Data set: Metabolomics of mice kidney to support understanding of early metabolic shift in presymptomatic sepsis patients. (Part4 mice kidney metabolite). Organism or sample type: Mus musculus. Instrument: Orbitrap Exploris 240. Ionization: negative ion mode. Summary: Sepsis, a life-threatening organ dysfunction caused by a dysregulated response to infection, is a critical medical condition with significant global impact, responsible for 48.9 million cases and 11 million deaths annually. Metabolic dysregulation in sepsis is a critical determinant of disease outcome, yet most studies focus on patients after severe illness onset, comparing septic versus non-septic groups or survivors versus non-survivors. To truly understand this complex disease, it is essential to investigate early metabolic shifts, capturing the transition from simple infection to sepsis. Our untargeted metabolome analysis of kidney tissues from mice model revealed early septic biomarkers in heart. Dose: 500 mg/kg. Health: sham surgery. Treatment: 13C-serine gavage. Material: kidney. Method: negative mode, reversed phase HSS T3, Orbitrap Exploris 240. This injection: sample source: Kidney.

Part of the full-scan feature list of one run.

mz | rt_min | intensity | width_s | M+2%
203.074 | 10.77 | 5.3e4 | 6 | -
131.935 | 10.77 | 4.1e4 | 55 | -
159.947 | 10.77 | 3.8e4 | 17 | -
102.942 | 10.77 | 3.8e4 | 24 | -
171.932 | 10.77 | 3.8e4 | 8 | -
149.004 | 10.78 | 4.0e4 | 10 | -
186.934 | 10.79 | 4.1e4 | 19 | -
478.777 | 10.80 | 4.2e4 | 15 | -
304.914 | 10.82 | 4.6e4 | 4 | -
657.749 | 10.82 | 3.9e4 | 14 | -
413.194 | 10.82 | 3.6e4 | 6 | -
527.808 | 10.83 | 4.8e4 | 13 | -
197.808 | 10.83 | 3.8e4 | 47 | -
219.951 | 10.84 | 1.1e5 | 26 | -
157.863 | 10.84 | 4.4e4 | 84 | -
350.858 | 10.84 | 4.4e4 | 24 | -
191.932 | 10.84 | 4.3e4 | 32 | -
426.829 | 10.84 | 3.7e4 | 8 | -
357.922 | 10.85 | 4.9e4 | 97 | -
594.838 | 10.85 | 4.6e4 | 45 | -
538.801 | 10.85 | 3.7e4 | 13 | -
250.884 | 10.86 | 4.5e4 | 3 | -
206.855 | 10.86 | 3.8e4 | 16 | -
544.819 | 10.86 | 3.8e4 | 40 | -
411.881 | 10.89 | 5.9e4 | 15 | -
518.831 | 10.89 | 4.0e4 | 44 | -
451.808 | 10.89 | 3.7e4 | 18 | -
223.902 | 10.91 | 1.2e5 | 19 | -
162.934 | 10.91 | 3.9e4 | 18 | -
312.836 | 10.94 | 1.2e5 | 3 | -
102.932 | 10.94 | 1.0e5 | 6 | -
425.170 | 10.94 | 5.7e4 | 35 | -
115.903 | 10.94 | 5.1e4 | 26 | -
195.811 | 10.94 | 3.8e4 | 6 | -
561.865 | 10.94 | 3.7e4 | 3 | -
99.962 | 10.94 | 3.6e4 | 13 | -
353.849 | 10.96 | 5.3e4 | 38 | -
402.867 | 10.96 | 3.8e4 | 22 | -
130.984 | 10.97 | 3.9e4 | 49 | -
390.873 | 10.98 | 4.5e4 | 60 | -
556.719 | 10.98 | 4.0e4 | 4 | -
178.904 | 10.98 | 4.0e4 | 7 | -
250.884 | 10.99 | 3.7e4 | 7 | -
292.883 | 11.00 | 4.1e4 | 36 | -
172.909 | 11.00 | 3.9e4 | 9 | -
223.901 | 11.01 | 9.3e4 | 3 | -
212.921 | 11.01 | 5.7e4 | 12 | -
672.780 | 11.01 | 4.3e4 | 33 | -
325.907 | 11.04 | 4.6e4 | 51 | -
271.228 | 11.04 | 4.3e4 | 5 | -
417.849 | 11.04 | 3.7e4 | 13 | -
270.971 | 11.06 | 4.5e4 | 53 | -
84.991 | 11.07 | 3.9e4 | 74 | -
619.767 | 11.08 | 4.8e4 | 18 | -
204.018 | 11.08 | 4.0e4 | 37 | -
289.895 | 11.08 | 3.9e4 | 59 | -
754.740 | 11.11 | 5.0e4 | 29 | -
544.819 | 11.11 | 3.7e4 | 9 | -
462.878 | 11.12 | 8.0e4 | 33 | -
297.925 | 11.13 | 4.2e4 | 36 | -
342.854 | 11.14 | 4.9e4 | 96 | -
309.857 | 11.14 | 4.5e4 | 34 | -
738.767 | 11.14 | 4.1e4 | 93 | -
339.807 | 11.16 | 4.8e4 | 32 | -
654.805 | 11.16 | 4.6e4 | 126 | -
151.884 | 11.16 | 4.4e4 | 24 | -
182.902 | 11.16 | 3.8e4 | 24 | -
324.835 | 11.17 | 3.8e4 | 43 | -
597.790 | 11.18 | 3.8e4 | 43 | -
519.778 | 11.20 | 3.8e4 | 25 | -
330.899 | 11.23 | 4.4e4 | 25 | -
219.951 | 11.24 | 1.3e5 | 18 | -
500.784 | 11.24 | 8.1e4 | 6 | -
527.808 | 11.24 | 7.0e4 | 9 | -
215.934 | 11.24 | 4.9e4 | 10 | -
297.864 | 11.24 | 4.4e4 | 11 | -
550.799 | 11.24 | 4.2e4 | 27 | -
181.907 | 11.24 | 4.2e4 | 13 | -
507.876 | 11.25 | 4.9e4 | 192 | -
171.879 | 11.28 | 5.3e4 | 133 | -
190.888 | 11.28 | 4.7e4 | 42 | -
557.871 | 11.28 | 3.6e4 | 36 | -
197.808 | 11.29 | 3.6e4 | 44 | -
146.884 | 11.30 | 3.8e4 | 16 | -
223.901 | 11.31 | 1.2e5 | 18 | -
372.901 | 11.32 | 4.5e4 | 84 | -
327.831 | 11.32 | 4.0e4 | 4 | -
223.901 | 11.33 | 1.2e5 | 9 | -
176.875 | 11.34 | 6.5e4 | 43 | -
322.889 | 11.34 | 4.5e4 | 10 | -
131.935 | 11.34 | 4.2e4 | 24 | -
468.816 | 11.34 | 3.8e4 | 51 | -
527.808 | 11.34 | 3.8e4 | 3 | -
216.870 | 11.38 | 3.9e4 | 56 | -
619.767 | 11.39 | 3.8e4 | 5 | -
349.867 | 11.39 | 3.8e4 | 14 | -
624.754 | 11.40 | 4.2e4 | 34 | -
398.887 | 11.40 | 4.1e4 | 81 | -
451.808 | 11.40 | 4.0e4 | 7 | -
426.828 | 11.40 | 3.8e4 | 27 | -
